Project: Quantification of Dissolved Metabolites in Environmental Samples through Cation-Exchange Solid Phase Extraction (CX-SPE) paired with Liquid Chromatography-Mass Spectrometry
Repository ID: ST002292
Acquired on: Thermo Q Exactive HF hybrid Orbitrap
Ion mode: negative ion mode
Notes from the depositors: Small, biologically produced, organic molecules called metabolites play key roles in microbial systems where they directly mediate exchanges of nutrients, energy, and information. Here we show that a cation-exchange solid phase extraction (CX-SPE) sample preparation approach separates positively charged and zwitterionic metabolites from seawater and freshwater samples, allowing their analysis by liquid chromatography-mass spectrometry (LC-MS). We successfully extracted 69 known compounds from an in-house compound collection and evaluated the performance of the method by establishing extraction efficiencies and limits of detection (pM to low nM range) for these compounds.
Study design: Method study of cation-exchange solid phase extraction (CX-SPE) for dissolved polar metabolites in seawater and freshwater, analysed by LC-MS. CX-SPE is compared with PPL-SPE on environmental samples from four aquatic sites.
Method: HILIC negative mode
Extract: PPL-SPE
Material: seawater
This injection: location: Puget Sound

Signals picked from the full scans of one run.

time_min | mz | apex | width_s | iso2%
9.29 | 268.902 | 9.8e4 | 7 | -
9.29 | 364.889 | 9.0e4 | 7 | -
9.29 | 166.022 | 6.4e4 | 23 | -
9.29 | 289.909 | 5.3e4 | 11 | -
9.34 | 167.053 | 1.2e5 | 15 | -
9.34 | 164.035 | 4.7e4 | 131 | -
9.35 | 143.034 | 9.5e4 | 35 | -
9.35 | 74.993 | 4.0e4 | 22 | -
9.37 | 135.067 | 2.0e5 | 7 | -
9.37 | 144.056 | 2.0e5 | 12 | -
9.37 | 123.901 | 1.4e5 | 28 | -
9.37 | 93.019 | 5.7e4 | 7 | -
9.37 | 112.003 | 5.2e4 | 6 | -
9.37 | 257.103 | 4.7e4 | 7 | -
9.37 | 155.045 | 4.3e4 | 8 | -
9.37 | 244.120 | 4.0e4 | 9 | -
9.39 | 122.035 | 2.6e5 | 7 | -
9.39 | 179.057 | 1.7e5 | 5 | -
9.39 | 141.000 | 1.6e5 | 59 | -
9.39 | 227.085 | 5.9e4 | 22 | -
9.39 | 135.044 | 5.6e4 | 16 | -
9.40 | 179.034 | 1.5e5 | 11 | -
9.40 | 212.017 | 7.5e4 | 30 | -
9.40 | 348.870 | 6.9e4 | 21 | -
9.40 | 94.962 | 5.4e4 | 56 | -
9.40 | 220.084 | 4.9e4 | 7 | -
9.42 | 250.037 | 1.6e5 | 83 | -
9.42 | 108.995 | 4.2e4 | 63 | -
9.45 | 211.912 | 6.3e4 | 45 | -
9.45 | 95.984 | 5.4e4 | 22 | -
9.46 | 377.143 | 2.0e5 | 45 | -
9.46 | 116.927 | 1.0e5 | 42 | -
9.46 | 232.084 | 4.2e4 | 18 | -
9.48 | 61.998 | 6.7e4 | 35 | -
9.48 | 127.075 | 4.0e4 | 62 | -
9.51 | 61.115 | 1.6e5 | 7 | -
9.51 | 242.930 | 9.7e4 | 7 | -
9.51 | 157.011 | 5.1e4 | 102 | -
9.53 | 228.070 | 4.4e4 | 46 | -
9.53 | 343.104 | 4.1e4 | 9 | -
9.53 | 61.004 | 4.1e4 | 18 | -
9.54 | 244.928 | 9.4e4 | 9 | -
9.56 | 114.935 | 1.6e5 | 18 | -
9.56 | 227.105 | 5.2e4 | 8 | -
9.56 | 94.997 | 4.4e4 | 13 | -
9.57 | 61.003 | 6.4e4 | 15 | -
9.57 | 76.987 | 6.2e4 | 26 | -
9.60 | 122.035 | 3.0e5 | 10 | -
9.60 | 214.080 | 2.7e5 | 220 | -
9.60 | 167.053 | 1.1e5 | 26 | -
9.60 | 168.058 | 1.1e5 | 37 | -
9.60 | 69.008 | 1.1e5 | 8 | -
9.60 | 239.105 | 9.2e4 | 8 | -
9.60 | 158.046 | 8.1e4 | 17 | -
9.60 | 94.004 | 6.8e4 | 8 | -
9.60 | 76.003 | 6.7e4 | 8 | -
9.60 | 61.998 | 6.6e4 | 12 | -
9.60 | 79.029 | 5.5e4 | 6 | -
9.60 | 110.071 | 4.6e4 | 24 | -
9.60 | 251.105 | 4.5e4 | 8 | -
9.60 | 180.077 | 4.4e4 | 43 | -
9.62 | 77.968 | 3.0e5 | 615 | -
9.62 | 84.027 | 6.0e4 | 25 | -
9.64 | 148.112 | 6.6e4 | 40 | -
9.64 | 381.204 | 5.6e4 | 83 | -
9.65 | 355.098 | 6.8e4 | 40 | -
9.65 | 311.078 | 4.6e4 | 53 | -
9.65 | 140.985 | 4.0e4 | 111 | -
9.67 | 203.093 | 1.2e5 | 24 | -
9.67 | 122.071 | 4.5e4 | 66 | -
9.68 | 235.121 | 6.4e4 | 15 | -
9.68 | 94.931 | 4.5e4 | 21 | -
9.68 | 355.140 | 4.0e4 | 16 | -
9.70 | 169.052 | 5.2e4 | 16 | -
9.70 | 95.984 | 4.9e4 | 22 | -
9.70 | 139.975 | 4.0e4 | 11 | -
9.71 | 136.862 | 4.5e4 | 15 | -
9.73 | 227.081 | 5.8e4 | 17 | -
9.74 | 196.064 | 8.9e4 | 29 | -
9.74 | 61.027 | 7.2e4 | 53 | -
9.74 | 212.018 | 6.8e4 | 20 | -
9.74 | 182.046 | 4.1e4 | 12 | -
9.76 | 61.036 | 5.5e4 | 30 | -
9.78 | 239.056 | 4.1e4 | 14 | -
9.79 | 141.030 | 4.9e4 | 33 | -
9.79 | 232.084 | 4.0e4 | 12 | -
9.81 | 212.130 | 6.4e4 | 6 | -
9.82 | 79.956 | 2.1e5 | 77 | -
9.84 | 61.115 | 1.5e5 | 14 | -
9.84 | 127.025 | 5.9e4 | 10 | -
9.84 | 86.036 | 5.5e4 | 9 | -
9.85 | 122.035 | 2.5e5 | 15 | -
9.85 | 114.935 | 1.4e5 | 11 | -
9.85 | 95.060 | 5.2e4 | 34 | -
9.85 | 366.035 | 4.8e4 | 16 | -
9.85 | 101.035 | 4.8e4 | 44 | -
9.85 | 88.987 | 4.4e4 | 8 | -
9.85 | 153.030 | 4.3e4 | 33 | -
9.85 | 172.070 | 4.2e4 | 34 | -
9.87 | 200.094 | 1.4e5 | 7 | -
9.87 | 179.056 | 9.5e4 | 10 | -
9.87 | 130.027 | 8.9e4 | 11 | -
9.87 | 230.105 | 7.2e4 | 16 | -
9.87 | 223.073 | 6.4e4 | 13 | -
9.87 | 148.062 | 6.2e4 | 22 | -
9.87 | 241.084 | 6.1e4 | 7 | -
9.87 | 255.100 | 5.1e4 | 20 | -
9.87 | 178.073 | 4.9e4 | 7 | -
9.87 | 226.108 | 4.7e4 | 40 | -
9.87 | 229.084 | 4.6e4 | 33 | -
9.87 | 117.045 | 4.1e4 | 29 | -
9.89 | 227.057 | 9.6e4 | 10 | -
9.89 | 166.014 | 6.4e4 | 10 | -
9.89 | 168.024 | 4.3e4 | 10 | -
9.90 | 210.004 | 1.4e5 | 8 | -
9.90 | 339.121 | 6.9e4 | 17 | -
9.90 | 213.010 | 4.2e4 | 12 | -
9.92 | 125.071 | 4.0e4 | 16 | -
9.93 | 93.033 | 1.7e5 | 59 | -
9.93 | 127.039 | 4.2e4 | 44 | -
9.95 | 122.035 | 2.0e5 | 7 | -
9.95 | 163.039 | 5.5e4 | 8 | -
9.95 | 61.036 | 4.6e4 | 9 | -
9.96 | 207.030 | 1.2e5 | 8 | -
9.96 | 537.212 | 4.0e4 | 13 | -
10.00 | 101.060 | 1.5e5 | 137 | -
10.00 | 212.132 | 6.9e4 | 13 | -
10.00 | 241.035 | 6.6e4 | 11 | -
10.00 | 227.080 | 5.9e4 | 8 | -
10.00 | 171.102 | 5.2e4 | 72 | -
10.00 | 343.104 | 4.5e4 | 36 | -
10.03 | 78.966 | 2.6e5 | 205 | -
10.03 | 114.935 | 1.4e5 | 7 | -
10.03 | 95.975 | 1.3e5 | 111 | -
10.04 | 199.073 | 5.3e4 | 22 | -
10.04 | 154.086 | 4.5e4 | 45 | -
10.04 | 241.084 | 4.3e4 | 9 | -
10.06 | 122.035 | 3.0e5 | 5 | -
10.06 | 61.115 | 1.2e5 | 10 | -
10.06 | 231.087 | 8.4e4 | 11 | -
10.07 | 210.078 | 8.9e4 | 11 | -
10.07 | 154.061 | 6.8e4 | 30 | -
10.07 | 76.003 | 5.3e4 | 7 | -
10.07 | 79.029 | 4.8e4 | 26 | -
10.07 | 123.067 | 4.6e4 | 26 | -
10.07 | 176.046 | 4.5e4 | 16 | -
10.07 | 117.045 | 4.0e4 | 9 | -
10.07 | 226.073 | 4.0e4 | 19 | -
10.09 | 99.044 | 8.4e4 | 12 | -
10.09 | 76.987 | 5.1e4 | 7 | -
10.11 | 213.040 | 4.7e4 | 9 | -
10.11 | 113.023 | 4.6e4 | 27 | -
10.12 | 231.051 | 4.8e4 | 10 | -
10.12 | 157.086 | 4.4e4 | 14 | -
10.12 | 299.114 | 4.4e4 | 26 | -
10.14 | 167.053 | 9.6e4 | 17 | -
10.16 | 203.056 | 1.0e5 | 17 | -
10.16 | 61.998 | 7.7e4 | 33 | -
10.17 | 114.935 | 1.3e5 | 13 | -
10.20 | 125.899 | 6.5e4 | 19 | -
10.20 | 61.010 | 5.2e4 | 10 | -
10.22 | 61.027 | 8.1e4 | 18 | -
10.22 | 139.975 | 4.6e4 | 87 | -
10.23 | 146.024 | 5.4e4 | 69 | -
10.23 | 94.040 | 5.2e4 | 6 | -
10.23 | 366.035 | 4.5e4 | 23 | -
10.23 | 153.030 | 4.0e4 | 10 | -
10.25 | 128.034 | 6.4e4 | 7 | -
10.27 | 122.035 | 3.2e5 | 14 | -
10.27 | 61.017 | 3.1e5 | 8 | -
10.27 | 90.009 | 2.3e5 | 16 | -
10.27 | 117.045 | 6.0e4 | 6 | -
10.27 | 143.070 | 5.7e4 | 134 | -
10.27 | 230.105 | 5.4e4 | 24 | -
10.27 | 115.029 | 5.3e4 | 13 | -
10.27 | 195.029 | 4.7e4 | 13 | -
10.27 | 159.030 | 4.5e4 | 11 | -
10.27 | 172.070 | 4.5e4 | 8 | -
10.27 | 121.059 | 4.4e4 | 15 | -
10.28 | 61.003 | 6.6e4 | 33 | -
10.31 | 169.025 | 9.9e4 | 9 | -
10.31 | 115.050 | 4.6e4 | 104 | -
10.31 | 112.014 | 4.1e4 | 42 | -
10.33 | 213.040 | 4.4e4 | 12 | -
10.35 | 215.056 | 1.3e5 | 56 | -
10.35 | 61.115 | 1.3e5 | 8 | -
10.35 | 167.053 | 8.9e4 | 11 | -
10.36 | 313.931 | 8.7e4 | 77 | -
10.36 | 165.040 | 7.7e4 | 22 | -
10.36 | 245.067 | 5.1e4 | 63 | -
10.36 | 212.236 | 5.0e4 | 21 | -
10.36 | 301.093 | 4.5e4 | 13 | -
10.36 | 255.051 | 4.4e4 | 53 | -
10.36 | 287.078 | 4.3e4 | 11 | -
10.36 | 311.114 | 4.0e4 | 16 | -
10.38 | 92.049 | 1.6e5 | 131 | -
10.41 | 94.962 | 5.3e4 | 39 | -
10.41 | 229.084 | 4.6e4 | 23 | -
10.42 | 124.051 | 2.6e5 | 15 | -
10.42 | 200.057 | 5.8e4 | 19 | -
